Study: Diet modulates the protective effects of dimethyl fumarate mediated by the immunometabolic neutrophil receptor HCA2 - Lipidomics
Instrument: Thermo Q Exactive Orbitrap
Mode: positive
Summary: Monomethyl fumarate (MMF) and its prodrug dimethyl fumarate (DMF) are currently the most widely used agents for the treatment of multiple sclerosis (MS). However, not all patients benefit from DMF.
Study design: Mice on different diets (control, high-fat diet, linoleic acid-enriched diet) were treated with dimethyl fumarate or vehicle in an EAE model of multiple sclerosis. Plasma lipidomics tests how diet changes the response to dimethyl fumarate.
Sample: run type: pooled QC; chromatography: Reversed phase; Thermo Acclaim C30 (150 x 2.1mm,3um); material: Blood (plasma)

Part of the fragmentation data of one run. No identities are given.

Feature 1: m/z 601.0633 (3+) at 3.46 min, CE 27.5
strong (>30%): 133.0860 152.6291 297.9848 309.2812 519.6922 538.8015 604.5731 1403.7722 1412.5023 1627.5161

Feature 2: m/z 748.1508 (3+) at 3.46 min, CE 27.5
strong (>30%): 309.2793
medium (5-30%): 177.1122 247.0187 247.5380 283.2635 284.2670 299.9771 310.2834 501.6059 651.3239 827.7243 1421.6467 1897.7399
weak (<5%): 155.0697

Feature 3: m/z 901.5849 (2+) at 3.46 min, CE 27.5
strong (>30%): 283.2632
medium (5-30%): 133.0860 182.5121 186.6041 197.6877 200.3181 202.6756 223.8292 229.4582 263.5531 268.9973 350.9546 386.6342 1178.7910 1312.9417

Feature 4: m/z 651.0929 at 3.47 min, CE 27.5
strong (>30%): 89.0602 91.9513 184.0744 283.2646
medium (5-30%): 148.1705 233.2696 384.7025 416.6994 589.1394 643.1567

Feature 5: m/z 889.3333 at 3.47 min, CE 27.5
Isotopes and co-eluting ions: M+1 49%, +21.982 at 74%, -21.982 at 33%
strong (>30%): 91.9513 104.1074 184.0738
medium (5-30%): 198.8155 449.8746 520.7217 590.0504 762.5427

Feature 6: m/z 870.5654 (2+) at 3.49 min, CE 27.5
strong (>30%): 133.0864 309.2795
medium (5-30%): 177.1127
weak (<5%): 131.0702 155.0704 283.1759 310.2840 327.2031 375.2045 419.2295

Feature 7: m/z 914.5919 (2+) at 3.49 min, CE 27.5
strong (>30%): 309.2796
medium (5-30%): 133.0864 177.1126
weak (<5%): 310.2829 463.2577

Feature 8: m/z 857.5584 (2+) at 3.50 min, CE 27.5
strong (>30%): 283.2641
medium (5-30%): 133.0858 177.1120 184.1842 221.1386 239.2729 434.2108 503.8998 633.9734

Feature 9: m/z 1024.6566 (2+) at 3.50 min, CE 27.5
strong (>30%): 309.2802
medium (5-30%): 158.9042 310.2811 870.2556

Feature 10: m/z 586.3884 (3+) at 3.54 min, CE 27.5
strong (>30%): 122.1152 131.2142 148.1038 258.4997 309.6355 311.5364 518.3249 527.2537 562.3455 575.2786 591.6290 640.4359 1561.5909

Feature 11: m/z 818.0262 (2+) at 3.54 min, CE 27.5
strong (>30%): 133.0865 309.2793
medium (5-30%): 177.1123 239.1499 310.2834 375.2034 609.3204 766.0341 789.6091 805.3484 974.9637
weak (<5%): 113.0595 137.0592 170.4046 206.8055 228.3136 361.2222 524.6168

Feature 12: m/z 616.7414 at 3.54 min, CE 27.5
strong (>30%): 91.9503 557.1645 558.1639
medium (5-30%): 89.0598 105.1114 133.0864 142.9083 421.8316 439.2843

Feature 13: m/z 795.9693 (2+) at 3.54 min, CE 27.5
strong (>30%): 133.0864 309.2797
medium (5-30%): 131.0705 155.0712 175.0965 177.1125 205.4605 216.5769 254.2215 318.2888 323.7156 347.3513 463.2617 530.6080 571.0631 696.4313 1087.4124 1091.8555 1197.5203
weak (<5%): 111.0445 117.0918 191.2570

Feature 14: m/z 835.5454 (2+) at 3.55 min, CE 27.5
strong (>30%): 133.0863 283.2645
medium (5-30%): 116.9171 125.6015 125.6515 145.3902 174.4881 175.1917 177.3358 177.4368 284.2694 558.3379 1606.1998

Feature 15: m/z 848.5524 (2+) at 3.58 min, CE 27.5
strong (>30%): 309.2795
medium (5-30%): 133.0863 177.1127 310.2830
weak (<5%): 287.1500

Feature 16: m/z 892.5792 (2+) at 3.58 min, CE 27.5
strong (>30%): 133.0863 309.2797
medium (5-30%): 177.1129 310.2830

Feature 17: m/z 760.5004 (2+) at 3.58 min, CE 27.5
strong (>30%): 133.0863 309.2797
medium (5-30%): 131.0704 155.0707 177.1130 177.3453 184.0741 199.0986 239.1505 310.2834 498.6879 1202.2458 1417.7621 1472.0026
weak (<5%): 175.0968 178.8378 227.9896 283.2664 287.1492 581.7473 795.1752 1078.9396

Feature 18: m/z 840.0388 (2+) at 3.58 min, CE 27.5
strong (>30%): 133.0863 309.2795
medium (5-30%): 177.1124 309.3149 310.2849
weak (<5%): 131.0707 155.0707 159.9742 175.0968 265.2231 278.9785 319.2000 486.5419

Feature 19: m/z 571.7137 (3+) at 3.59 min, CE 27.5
strong (>30%): 512.2855
medium (5-30%): 150.7858 184.0742 191.1286 491.7185 498.7091 511.2880 580.3148 595.9247 622.3262 966.3857

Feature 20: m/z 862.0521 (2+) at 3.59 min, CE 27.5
strong (>30%): 133.0864 309.2797
medium (5-30%): 177.1123 188.7930 274.2954 310.2830 602.7856 712.3539
weak (<5%): 131.0713

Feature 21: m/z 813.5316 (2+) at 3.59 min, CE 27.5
strong (>30%): 283.2632
medium (5-30%): 133.0857 162.6843 169.6660 213.1893 229.7701 244.3525 292.8831 308.1896 321.0856 481.3114 496.9558 758.1216 1025.0623

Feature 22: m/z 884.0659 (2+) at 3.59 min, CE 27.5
strong (>30%): 309.2792
medium (5-30%): 133.0858 162.2844 177.1130 194.1570 201.8418 230.4467 435.9597 602.7148 1254.2947 1495.9343 1640.6146

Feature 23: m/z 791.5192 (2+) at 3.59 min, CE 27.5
strong (>30%): 283.2641
medium (5-30%): 133.0861 172.3156 197.4526 247.7646 257.7566 343.2189 421.4535 458.1241 927.3932 936.5529

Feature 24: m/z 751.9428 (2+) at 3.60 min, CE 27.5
strong (>30%): 133.0863 309.2794
medium (5-30%): 113.0601 114.0785 131.0714 155.0707 177.1125 210.3453 225.1096 240.4530 259.0284 659.2977 737.4487 1118.7354 1294.5519 1483.8326

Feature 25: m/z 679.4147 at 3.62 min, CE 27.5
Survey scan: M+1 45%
strong (>30%): 91.9508 679.4240
medium (5-30%): 81.9426 276.0453 503.5664 543.8790 548.5128

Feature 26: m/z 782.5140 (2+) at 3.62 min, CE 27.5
strong (>30%): 133.0863 309.2794
medium (5-30%): 177.1128
weak (<5%): 131.0706 155.0709 283.1759 310.2845 331.1772 375.2055 419.2304

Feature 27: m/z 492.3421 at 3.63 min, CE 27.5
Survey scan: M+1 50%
strong (>30%): 82.9819 86.0967 91.9503 142.1642 220.9104 222.9231 295.2033 433.2745 445.5331 469.1587

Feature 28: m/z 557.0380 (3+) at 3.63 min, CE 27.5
strong (>30%): 161.2855 200.4765 351.9712 358.5164 369.9453 393.5786 857.8386 1160.7581

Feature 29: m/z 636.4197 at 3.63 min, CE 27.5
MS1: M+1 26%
strong (>30%): 184.0740
medium (5-30%): 91.9482 91.9541 349.1769
weak (<5%): 71.0519

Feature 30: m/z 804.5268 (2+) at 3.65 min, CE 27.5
strong (>30%): 133.0864 309.2795
medium (5-30%): 177.1127 310.2829
weak (<5%): 331.1766

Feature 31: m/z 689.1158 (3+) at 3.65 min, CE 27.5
strong (>30%): 309.2806
medium (5-30%): 155.3720 155.4565 157.2870 162.1396 177.1124 188.3311 194.9548 282.4991 310.2870 328.6116 332.1086

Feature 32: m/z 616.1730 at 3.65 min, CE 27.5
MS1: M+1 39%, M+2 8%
strong (>30%): 557.1654 616.1787
weak (<5%): 61.9067 89.0598 91.9490 309.2792 543.1474

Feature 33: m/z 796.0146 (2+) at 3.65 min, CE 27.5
strong (>30%): 133.0863 309.2794
medium (5-30%): 177.1125 231.1723 496.7039 678.1627 772.0689
weak (<5%): 111.0442 141.6237 241.0246 250.3934

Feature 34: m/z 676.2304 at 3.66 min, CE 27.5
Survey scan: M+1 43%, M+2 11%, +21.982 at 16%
strong (>30%): 616.1787
medium (5-30%): 557.1663
weak (<5%): 657.2046

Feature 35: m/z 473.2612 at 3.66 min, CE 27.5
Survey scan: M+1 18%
strong (>30%): 91.9494
medium (5-30%): 50.9682 180.8941

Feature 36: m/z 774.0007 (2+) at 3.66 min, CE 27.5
strong (>30%): 133.0863 309.2798
medium (5-30%): 177.1127 283.1776 409.0234 524.0392 1248.9946 1312.9774
weak (<5%): 186.1740 188.0093 190.0161 199.7147 239.1474 259.8336 264.9366 326.0770

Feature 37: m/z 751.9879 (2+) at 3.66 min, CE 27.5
strong (>30%): 133.0864 309.2799
medium (5-30%): 120.8740 131.0055 135.1193 137.0604 146.8964 154.7862 177.1129 197.8771 209.6815 313.7084 426.7538 448.1230 462.8552 625.8869 631.5676 778.0637

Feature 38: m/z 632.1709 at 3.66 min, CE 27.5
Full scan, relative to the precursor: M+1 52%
strong (>30%): 91.9527 310.6915 339.8899 612.6636 614.1651 632.1662
medium (5-30%): 52.0059 75.8997

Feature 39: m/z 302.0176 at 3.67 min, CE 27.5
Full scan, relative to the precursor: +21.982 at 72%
strong (>30%): 74.9055 87.0368 91.9529 93.0079 112.1000

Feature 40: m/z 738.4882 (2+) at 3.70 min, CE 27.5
strong (>30%): 133.0863 309.2795
medium (5-30%): 131.0711 177.1126 184.0741 310.2830 846.9008
weak (<5%): 111.0444 178.6832 195.3199 198.2578 199.0989 200.2464 265.2520 287.1501 393.2892 409.6579 430.6885 575.9304 808.5475

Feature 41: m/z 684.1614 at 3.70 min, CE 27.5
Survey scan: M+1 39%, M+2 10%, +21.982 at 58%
strong (>30%): 89.0599 91.9519 133.0871 380.3599 521.1420 594.1697 656.1655

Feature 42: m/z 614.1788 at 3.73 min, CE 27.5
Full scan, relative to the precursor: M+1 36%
strong (>30%): 614.1819
medium (5-30%): 70.8934 89.0599 91.0953 91.9490 201.2523 259.9288 555.1683

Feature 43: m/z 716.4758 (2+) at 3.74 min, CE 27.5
strong (>30%): 133.0863 309.2791
medium (5-30%): 121.0860 128.1529 177.1127 179.1716 646.1706 650.2753 1262.9872

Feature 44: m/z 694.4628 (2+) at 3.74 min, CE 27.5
strong (>30%): 133.0865 309.2792
medium (5-30%): 98.4415 176.2680 184.0744 187.5767 212.6593 334.6840 358.4133 362.3433 395.1164 888.3482 1188.2266 1297.6609

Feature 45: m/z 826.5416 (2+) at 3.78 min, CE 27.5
strong (>30%): 133.0865 309.2794
medium (5-30%): 177.1119 310.2845 311.2949 578.0687
weak (<5%): 113.9481 125.8539 128.6260 131.0702 214.8905 215.6146 390.6242

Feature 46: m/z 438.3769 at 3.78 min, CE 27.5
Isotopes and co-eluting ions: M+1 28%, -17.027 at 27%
strong (>30%): 54.5211 65.7990 87.1474 91.9488 91.9543 147.6725 298.4799

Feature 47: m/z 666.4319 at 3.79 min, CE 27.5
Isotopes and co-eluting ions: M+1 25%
strong (>30%): 184.0739
medium (5-30%): 91.9490 91.9548 320.7874 393.9494 476.9601 547.7727 600.6486

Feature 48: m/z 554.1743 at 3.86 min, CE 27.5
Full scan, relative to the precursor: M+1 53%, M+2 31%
strong (>30%): 91.9529 98.9930 103.0397 261.0776

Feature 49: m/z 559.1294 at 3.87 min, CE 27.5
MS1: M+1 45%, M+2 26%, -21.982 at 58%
strong (>30%): 559.1335
medium (5-30%): 65.0623 91.9522 103.0557 207.0621 500.2837 512.3434 523.7024

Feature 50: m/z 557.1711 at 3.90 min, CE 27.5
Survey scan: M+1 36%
strong (>30%): 91.9529
medium (5-30%): 84.9461 104.1076 107.0044 130.0801 293.6842

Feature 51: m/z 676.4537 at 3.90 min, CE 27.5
strong (>30%): 184.0740 616.1793
medium (5-30%): 91.9493 91.9547 557.1646
weak (<5%): 192.0856 281.2792 435.1763 579.6901 616.0761 618.6057

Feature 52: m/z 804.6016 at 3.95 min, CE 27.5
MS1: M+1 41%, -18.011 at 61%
strong (>30%): 89.0598 91.9523 133.0869
medium (5-30%): 58.0231 428.3156 480.2804

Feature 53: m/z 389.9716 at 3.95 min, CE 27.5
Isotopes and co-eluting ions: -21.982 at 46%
strong (>30%): 70.0162 73.8998 91.9508 138.0732 179.8221 184.7886 213.8260 281.1676 345.9865 359.0564 376.1261

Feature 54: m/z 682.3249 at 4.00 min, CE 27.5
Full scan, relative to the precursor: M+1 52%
strong (>30%): 56.0519 91.9542 102.1135 184.0735 487.2784

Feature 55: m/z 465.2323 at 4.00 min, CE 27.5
strong (>30%): 465.2372
medium (5-30%): 88.9056 91.9487 91.9538 92.9432 218.7528 363.0046

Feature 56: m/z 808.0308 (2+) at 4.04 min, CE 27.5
strong (>30%): 113.3201 123.2465 126.1447 179.6165 184.0742 234.5419 234.9205 252.8228 487.2835 533.7205 1057.0793

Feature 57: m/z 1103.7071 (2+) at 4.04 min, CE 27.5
strong (>30%): 487.2809 546.3549
medium (5-30%): 488.2853 547.3574 1070.7209
weak (<5%): 988.5972 1069.7263

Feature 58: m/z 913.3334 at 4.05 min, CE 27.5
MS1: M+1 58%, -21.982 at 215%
strong (>30%): 91.9501 104.1073 487.2804
medium (5-30%): 305.7278 346.2387 546.3522

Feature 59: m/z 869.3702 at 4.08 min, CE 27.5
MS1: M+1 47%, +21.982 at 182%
strong (>30%): 91.9493 104.1073 184.0742 524.3749
medium (5-30%): 84.0384 91.9556 110.0847 471.6506 506.3592

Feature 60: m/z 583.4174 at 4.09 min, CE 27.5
strong (>30%): 70.2419 91.9514 109.7249 144.9558 182.2634 184.5795 411.0402
medium (5-30%): 52.1538 74.4981 79.7694 82.4521
